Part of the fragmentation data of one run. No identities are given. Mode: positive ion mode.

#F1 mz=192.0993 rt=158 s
mass|norm. int.
154.9860|100
154.9655|93
152.9619|61
162.0981|52
151.9806|41
151.0363|36
153.9911|22
151.9501|20
155.0305|20
178.9878|18
152.9913|13
153.9756|13
153.9460|13
151.9659|13
152.9748|12
153.9973|12
153.9528|12

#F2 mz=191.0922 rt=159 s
mass|norm. int.
151.9797|100
152.9614|94
151.0340|78
162.0960|75
151.9529|58
152.9704|29

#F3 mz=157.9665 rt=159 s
mass|norm. int.
158.0967|100
158.0040|50
157.0824|43
157.1018|6
158.1511|4
158.0613|4
158.1585|4
157.1356|3
157.0483|3
158.1653|2
157.8597|1
157.1204|1
158.1322|1

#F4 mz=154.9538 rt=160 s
mass|norm. int.
154.9891|100
154.9974|71
153.9946|59
155.1530|38
154.1527|34
154.0783|28
155.0909|25
154.1316|22
154.9685|20
155.0701|17
154.0226|17
154.0314|14
155.1096|14
155.0961|10
155.0309|9
155.1168|8

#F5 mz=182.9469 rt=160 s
mass|norm. int.
165.9809|100
167.0197|50
164.0607|40

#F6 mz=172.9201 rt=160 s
mass|norm. int.
158.0041|100
154.9680|6
155.9763|5
156.9684|4
154.0522|4
159.0656|2
152.0645|2
154.0338|2
154.0592|2
155.0343|2

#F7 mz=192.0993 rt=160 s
mass|norm. int.
154.9654|100
154.9881|52
152.9626|49
162.0966|48
151.0360|29
155.0258|28
151.9854|22
153.9618|20
153.0331|17
151.9616|13
153.9444|12
151.0288|11
154.0029|11
177.1138|10
172.9539|10
149.9666|10
150.9312|9

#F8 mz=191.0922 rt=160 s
mass|norm. int.
191.0883|100
151.9806|98
152.9647|85
151.0324|74
153.9503|61
151.9487|54
149.9863|39
172.9564|39
162.0994|31
149.9686|23
153.9713|23
171.1070|21
149.9761|21
162.1095|21

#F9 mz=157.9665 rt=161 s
mass|norm. int.
155.0268|100

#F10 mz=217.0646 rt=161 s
mass|norm. int.
174.9534|100
177.0132|29
159.0220|23
200.0004|20
178.9868|17
175.1294|15
179.9897|13
177.0000|13
178.0174|13
217.0612|12
180.1383|12
197.9489|12
173.0407|11
178.9668|11

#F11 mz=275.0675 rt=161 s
mass|norm. int.
201.0473|100
195.9117|99
234.9328|72
193.9232|52
233.0704|47
217.1013|40
194.9534|32
235.9875|30
258.8870|29
215.1000|26
238.0311|25
217.0905|25
193.9116|22
228.2237|21
219.0641|19
219.1395|19
194.9013|17
209.9679|17

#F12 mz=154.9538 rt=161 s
mass|norm. int.
152.0421|100

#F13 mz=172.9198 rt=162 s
mass|norm. int.
158.0020|100
158.9594|12
154.9664|5
155.9722|5
155.0697|4
155.0849|3
154.0588|3
154.9891|3
169.9869|2

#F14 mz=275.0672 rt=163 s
mass|norm. int.
193.9033|100
201.0471|85
217.1088|78
193.9145|73
217.8618|69
191.9676|66
233.9875|62
188.9115|61
195.9100|59
206.9998|57
234.9995|57
270.1683|54
188.9980|50
236.9949|48
234.9113|47
151.9225|45
236.0902|45
259.1252|44

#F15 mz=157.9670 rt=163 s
mass|norm. int.
158.0952|100
158.0024|96
157.0821|80
157.0570|6
158.1546|6
157.0185|5
157.0452|5
158.1172|4
158.1625|4
158.0452|3
156.9879|3
158.1742|2
157.1692|2

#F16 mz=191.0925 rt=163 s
mass|norm. int.
151.9766|100
152.9654|100
151.9479|56
151.0375|49
152.9563|46
162.0979|37
152.9877|34
153.9964|26
151.9636|23
191.0952|22
172.9821|21
152.0355|21
162.0906|20
153.9470|17
158.0107|17
180.7934|17
153.9557|16

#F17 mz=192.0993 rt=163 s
mass|norm. int.
154.9657|100
154.9881|49
151.9479|31
151.9806|24
152.9641|21
153.9605|18
153.9493|16
151.0337|14
153.9814|12
152.9762|11
162.0944|11
178.9947|10
152.9522|9
153.9432|9
151.9595|8
153.0451|7
162.0857|7
152.0318|6

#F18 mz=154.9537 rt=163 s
mass|norm. int.
154.9890|100
155.0855|22
155.0694|16
154.0035|10
154.1541|9
154.0617|7
154.0858|5
154.9670|5
153.9588|4
155.1142|4
153.9954|3
155.1066|3
155.1499|3
154.0927|3

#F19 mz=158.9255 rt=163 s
mass|norm. int.
158.0952|100
158.0033|45
159.0968|13
158.9620|12
159.0614|7
159.0783|6
158.9543|5
159.0044|4
159.1145|4
158.9699|3
158.0443|2
159.0176|2
159.1669|2
158.1574|2
158.0746|1
159.1241|1

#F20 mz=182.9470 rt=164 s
mass|norm. int.
167.0135|100
178.9950|85
166.0625|73
156.0874|66
166.9587|66

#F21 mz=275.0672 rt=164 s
mass|norm. int.
195.9098|100
201.0460|74
193.9073|66
233.9802|63
234.9134|52
234.9412|43
217.0984|43
195.9239|43
233.0695|37
270.1411|34
151.0035|33
193.9252|32
217.8631|32
259.1112|32
193.9338|32

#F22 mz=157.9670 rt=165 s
mass|norm. int.
158.0028|100
158.0960|92
157.0871|29
157.0768|21
158.1654|11
157.1036|9
158.1187|7
157.0669|7
157.0446|7
158.0345|2
158.0582|2

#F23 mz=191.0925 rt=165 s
mass|norm. int.
161.1054|100
152.9689|14
152.9605|12
152.9884|12
153.9587|11
151.9741|10
151.0366|10
151.0260|9
151.9459|8
150.9583|7
172.9733|5
175.8968|4

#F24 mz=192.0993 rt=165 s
mass|norm. int.
151.9801|100
154.9946|97
154.9670|96
152.9662|68
151.0356|68
192.0966|62
154.9840|60
153.9506|54
151.9491|46
153.9618|34
153.0090|24
172.9568|24
177.1118|17

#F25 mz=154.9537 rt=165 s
mass|norm. int.
152.0580|100

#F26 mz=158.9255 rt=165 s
mass|norm. int.
158.0971|100
158.0030|95
159.0945|22
159.1191|10
158.9603|10
158.9995|9
158.1548|9
159.0733|6
159.0642|5
159.1029|5
159.0557|4
158.1659|3
159.1320|3
158.0409|2
158.1181|2
158.0628|2
159.0174|2
159.0467|2

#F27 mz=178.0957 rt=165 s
mass|norm. int.
158.9611|100

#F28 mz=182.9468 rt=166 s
mass|norm. int.
162.1179|100
167.0141|93
154.0935|71
181.0925|70

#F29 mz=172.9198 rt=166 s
mass|norm. int.
158.0031|100
158.9563|11
154.9677|11
156.9601|6
154.9900|4
151.1806|3
152.0352|3
154.0358|3
154.0779|3
159.0960|3

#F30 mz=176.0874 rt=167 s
mass|norm. int.
158.0032|100
158.9624|20
176.0908|5
159.0086|5

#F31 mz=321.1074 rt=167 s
mass|norm. int.
303.1419|100
304.1485|12
277.0977|3
262.9970|2
315.0448|2
263.1006|1
284.0465|1

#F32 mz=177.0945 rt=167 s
mass|norm. int.
158.0022|100
158.9574|11
158.9642|7
160.0555|6

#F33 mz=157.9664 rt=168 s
mass|norm. int.
158.0971|100
158.0018|45
157.0839|22
157.0759|8
158.1529|6
158.1173|5
158.1651|2
157.1135|2
157.0454|1
158.0568|1
158.0671|1
156.9615|1

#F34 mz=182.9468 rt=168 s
mass|norm. int.
153.0887|100
154.0970|84
165.0568|20
166.9560|18
153.0099|13
165.0952|12

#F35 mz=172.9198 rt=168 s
mass|norm. int.
158.0032|100
158.9606|23
154.0537|9
155.0777|7
154.9644|6
155.9713|6
159.1020|5
153.0912|5

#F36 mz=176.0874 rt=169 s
mass|norm. int.
158.0025|100
158.9625|18
159.0090|7
167.1249|4
157.0290|3

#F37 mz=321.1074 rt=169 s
mass|norm. int.
303.1435|100
277.1010|11
304.1425|6
304.1541|4
305.1502|4
238.8289|4
279.1023|4
304.1314|3
275.1470|3
242.8127|3
284.1121|2
284.0825|2
246.8219|2
265.0811|2
303.3121|2
264.0167|2
303.1814|2
318.0090|1

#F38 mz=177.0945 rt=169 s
mass|norm. int.
158.0031|100
158.9598|12
160.0569|6
158.9690|6
161.1053|4
150.0499|4
160.9610|4

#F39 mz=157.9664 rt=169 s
mass|norm. int.
155.0264|100

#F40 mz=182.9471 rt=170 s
mass|norm. int.
154.0952|100
153.0886|78
154.0755|45
168.8802|43
161.9788|40
164.0863|37
169.1385|37

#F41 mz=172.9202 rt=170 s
mass|norm. int.
158.0027|100
154.0998|7
158.9598|5
159.0918|5
155.9683|3
154.9940|3

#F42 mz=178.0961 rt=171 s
mass|norm. int.
165.0638|100
158.9608|95
161.0159|65
161.1084|59
161.0905|56

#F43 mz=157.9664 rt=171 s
mass|norm. int.
158.0958|100
158.0025|29
157.0837|6
158.1604|4
157.1080|3
158.1686|2
158.1498|1
156.9721|1
157.0627|1
158.1205|1
157.0512|1

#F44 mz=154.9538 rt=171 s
mass|norm. int.
154.9909|100
155.1532|61
155.0885|21
154.0030|9
155.1244|9
153.9940|9
154.0927|7
155.0707|7
154.0411|6
155.1156|6
154.9601|4
155.0556|4
154.1604|4
154.0817|3
154.0605|3
154.0720|3
154.1167|3

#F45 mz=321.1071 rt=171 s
mass|norm. int.
303.1428|100
279.0936|9
242.8878|8
279.0190|7
152.0993|7
212.1425|7
261.9273|6
223.0959|6
208.1317|6
304.1498|5
279.1345|5
280.8765|5
287.2699|5
208.0889|5
282.9829|5
304.1357|4
265.8322|4
231.0263|4

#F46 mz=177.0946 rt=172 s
mass|norm. int.
158.0029|100
177.0922|14
158.9631|13
160.0575|11
160.1169|6
152.0918|6
158.0589|5

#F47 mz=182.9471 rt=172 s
mass|norm. int.
154.0999|100
153.0910|76
155.0845|51
170.1306|42

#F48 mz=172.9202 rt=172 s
mass|norm. int.
158.0020|100
158.9606|8
155.0831|4
154.0573|4
154.0990|4
154.9457|3
159.0262|3
169.0101|3
168.8357|3

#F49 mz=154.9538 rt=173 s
mass|norm. int.
154.9881|100
155.1239|38
155.1556|32
154.1610|27
155.1312|26
155.1171|23
155.0894|22
155.0706|18
154.1276|18
154.1151|16
155.0037|13
154.1332|11
153.9964|11
154.0480|9
154.0120|9
154.0657|8
154.0338|7
155.1048|6

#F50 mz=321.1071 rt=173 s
mass|norm. int.
303.1378|100
238.8324|51
303.1539|48
182.0007|36
279.0862|33
241.8850|30
273.8692|28
307.1512|28
153.0882|27
283.0572|26
236.0061|25
281.1461|25
281.0287|23
185.1964|23
306.0672|22
274.9129|21
281.9854|21
304.1420|21

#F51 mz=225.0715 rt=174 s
mass|norm. int.
182.9637|100
183.9315|52
182.9903|42
182.9814|30
184.0311|22
184.0220|22
183.9552|20
184.9946|17
165.0572|17
183.9651|17
207.9812|16
166.9658|16
183.9860|15
186.9517|14
186.9628|12
188.0202|10
185.0345|8
183.0222|8

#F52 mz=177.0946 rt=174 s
mass|norm. int.
158.0026|100
158.9604|22
158.0112|19
159.9615|6
159.0134|4
174.1020|4

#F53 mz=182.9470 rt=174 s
mass|norm. int.
155.0864|100
181.0993|65
155.1077|45
153.0852|42
178.9960|30

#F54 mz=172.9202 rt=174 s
mass|norm. int.
158.0002|100
158.0087|33
158.9591|22
154.9702|7
159.0200|5
157.0687|5
156.9624|3

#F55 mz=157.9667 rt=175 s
mass|norm. int.
158.0957|100
158.0018|20
157.0812|4
158.1623|3
157.0867|2
158.0626|1
158.0721|1
157.0478|1
157.1120|1
158.1512|1
157.1258|1
157.0688|1

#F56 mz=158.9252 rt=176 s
mass|norm. int.
158.0952|100
158.0029|17
159.0976|12
158.9657|3
159.1129|2
159.0015|2
158.1653|1
158.1188|1
158.1523|1
159.0127|1
159.0683|1
158.9565|1
159.0319|1

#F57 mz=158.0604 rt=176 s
mass|norm. int.
158.0960|100
158.0022|11
157.0878|3
158.1570|2
158.1709|1
157.0621|1
158.0522|1
157.1308|1

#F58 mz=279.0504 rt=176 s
mass|norm. int.
177.1125|100
195.1241|33
200.0025|28
239.1487|21
201.0460|20
233.0754|14
238.9796|11
151.0944|10
241.0762|10
195.9106|10
233.0654|9
193.9281|9

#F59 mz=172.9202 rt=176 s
mass|norm. int.
158.0015|100
158.9597|7
159.0046|7
155.0875|6
160.0535|6
153.0767|4
154.9914|4
154.9675|4
159.1039|4
155.9635|3
150.0347|3
152.9881|3

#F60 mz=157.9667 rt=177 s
mass|norm. int.
158.0954|100
158.0038|12
157.9977|5
157.0835|2
158.1645|1
158.1171|1
157.1019|1
158.1547|1

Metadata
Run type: blank
Method: UPLC-QTOF DDA MS/MS, 1 uL injection
Study: Zostera 171106 CDWpeak 150-1200mz
